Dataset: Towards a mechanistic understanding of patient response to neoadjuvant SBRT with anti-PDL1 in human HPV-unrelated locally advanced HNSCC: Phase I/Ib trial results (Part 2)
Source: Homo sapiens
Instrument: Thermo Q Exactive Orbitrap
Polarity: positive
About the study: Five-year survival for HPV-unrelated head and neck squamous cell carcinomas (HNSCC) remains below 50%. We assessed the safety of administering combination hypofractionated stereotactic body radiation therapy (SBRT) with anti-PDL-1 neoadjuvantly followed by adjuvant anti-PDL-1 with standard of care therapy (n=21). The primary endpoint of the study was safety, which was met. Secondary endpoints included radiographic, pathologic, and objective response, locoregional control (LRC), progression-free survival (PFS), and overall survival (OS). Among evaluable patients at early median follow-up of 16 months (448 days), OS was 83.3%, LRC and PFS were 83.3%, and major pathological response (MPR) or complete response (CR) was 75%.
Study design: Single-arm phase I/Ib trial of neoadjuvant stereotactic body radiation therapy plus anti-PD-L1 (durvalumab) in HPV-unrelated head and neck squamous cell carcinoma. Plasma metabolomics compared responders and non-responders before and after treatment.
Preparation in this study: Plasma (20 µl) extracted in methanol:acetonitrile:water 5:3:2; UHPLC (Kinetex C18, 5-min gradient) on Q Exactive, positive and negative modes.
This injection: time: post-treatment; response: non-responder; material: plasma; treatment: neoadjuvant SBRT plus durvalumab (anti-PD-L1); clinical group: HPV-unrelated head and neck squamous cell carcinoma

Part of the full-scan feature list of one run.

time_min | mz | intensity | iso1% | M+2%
3.18 | 226.159 | 1.8e3 | - | -
3.20 | 792.587 | 2.9e3 | - | -
3.20 | 107.070 | 2.2e3 | - | -
3.20 | 807.068 | 1.7e3 | - | -
3.20 | 172.103 | 1.4e3 | - | -
3.20 | 103.955 | 1.5e5 | - | -
3.20 | 520.339 | 1.0e5 | 26 | 5
3.20 | 542.321 | 3.2e4 | 29 | -
3.20 | 122.924 | 7.4e3 | - | -
3.20 | 702.562 | 6.5e3 | - | -
3.20 | 139.915 | 6.1e3 | - | -
3.20 | 310.310 | 6.0e3 | - | -
3.20 | 735.573 | 4.8e3 | - | -
3.20 | 600.280 | 3.3e3 | - | -
3.20 | 496.339 | 2.8e3 | - | -
3.20 | 784.076 | 2.8e3 | - | -
3.20 | 812.672 | 2.4e3 | - | -
3.20 | 228.232 | 2.2e3 | - | -
3.20 | 772.077 | 2.1e3 | - | -
3.20 | 184.133 | 1.8e3 | - | -
3.21 | 343.286 | 3.0e3 | - | -
3.21 | 727.564 | 2.6e3 | - | -
3.21 | 774.598 | 2.3e3 | - | -
3.21 | 131.962 | 2.3e3 | - | -
3.21 | 214.253 | 1.0e3 | - | -
3.22 | 96.068 | 5.0e3 | - | -
3.22 | 112.021 | 3.1e3 | - | -
3.22 | 106.001 | 2.3e3 | - | -
3.22 | 99.092 | 1.8e3 | - | -
3.22 | 332.141 | 1.2e3 | - | -
3.24 | 72.068 | 1.0e4 | - | -
3.24 | 68.050 | 6.8e3 | - | -
3.24 | 112.063 | 4.5e3 | - | -
3.24 | 794.061 | 2.0e3 | - | -
3.24 | 218.978 | 1.8e3 | - | -
3.24 | 91.006 | 1.8e3 | - | -
3.24 | 482.405 | 1.2e3 | - | -
3.25 | 252.174 | 1.9e3 | - | -
3.26 | 130.050 | 1.8e3 | - | -
3.26 | 163.098 | 4.7e4 | - | -
3.26 | 122.071 | 4.5e4 | - | -
3.26 | 136.087 | 3.5e4 | - | -
3.26 | 138.066 | 2.9e4 | - | -
3.26 | 161.082 | 2.9e4 | - | -
3.26 | 124.051 | 2.1e4 | - | -
3.26 | 137.082 | 1.5e4 | - | -
3.26 | 152.082 | 1.4e4 | - | -
3.26 | 175.098 | 1.1e4 | - | -
3.26 | 120.056 | 1.1e4 | - | -
3.26 | 108.056 | 1.1e4 | - | -
3.26 | 134.071 | 1.0e4 | - | -
3.26 | 160.074 | 9.7e3 | - | -
3.26 | 135.067 | 8.6e3 | - | -
3.26 | 154.097 | 8.5e3 | - | -
3.26 | 135.079 | 8.3e3 | - | -
3.26 | 165.077 | 8.3e3 | - | -
3.26 | 200.093 | 8.0e3 | - | -
3.26 | 218.104 | 7.9e3 | - | -
3.26 | 177.077 | 7.5e3 | - | -
3.26 | 147.066 | 7.5e3 | - | -
3.26 | 180.096 | 7.2e3 | - | -
3.26 | 132.056 | 7.0e3 | - | -
3.26 | 174.957 | 6.7e3 | - | -
3.26 | 150.066 | 6.0e3 | - | -
3.26 | 96.056 | 5.9e3 | - | -
3.26 | 174.090 | 5.2e3 | - | -
3.26 | 107.060 | 4.4e3 | - | -
3.26 | 133.063 | 3.6e3 | - | -
3.26 | 176.093 | 3.4e3 | - | -
3.26 | 769.592 | 3.3e3 | - | -
3.26 | 176.106 | 2.7e3 | - | -
3.26 | 224.012 | 2.6e3 | - | -
3.26 | 156.077 | 2.2e3 | - | -
3.26 | 116.082 | 2.2e3 | - | -
3.26 | 167.101 | 2.1e3 | - | -
3.26 | 754.593 | 1.9e3 | - | -
3.26 | 79.029 | 1.6e3 | - | -
3.26 | 772.619 | 1.3e3 | - | -
3.26 | 123.100 | 1.3e3 | - | -
3.27 | 754.060 | 2.3e3 | - | -
3.28 | 193.108 | 3.7e3 | - | -
3.28 | 778.535 | 3.6e3 | - | -
3.28 | 155.154 | 3.5e3 | - | -
3.28 | 686.540 | 3.3e3 | - | -
3.28 | 153.090 | 3.2e3 | - | -
3.28 | 133.530 | 2.5e3 | - | -
3.28 | 89.507 | 2.4e3 | - | -
3.28 | 141.066 | 2.3e3 | - | -
3.28 | 164.082 | 1.8e3 | - | -
3.28 | 755.540 | 1.6e3 | - | -
3.28 | 733.613 | 1.5e3 | - | -
3.29 | 179.933 | 5.6e3 | - | -
3.29 | 642.515 | 4.1e3 | - | -
3.29 | 103.050 | 3.6e3 | - | -
3.29 | 181.930 | 3.2e3 | - | -
3.29 | 140.068 | 3.2e3 | - | -
3.29 | 771.069 | 2.7e3 | - | -
3.29 | 195.993 | 2.3e3 | - | -
3.30 | 84.057 | 1.2e4 | - | -
3.30 | 122.924 | 6.7e3 | - | -
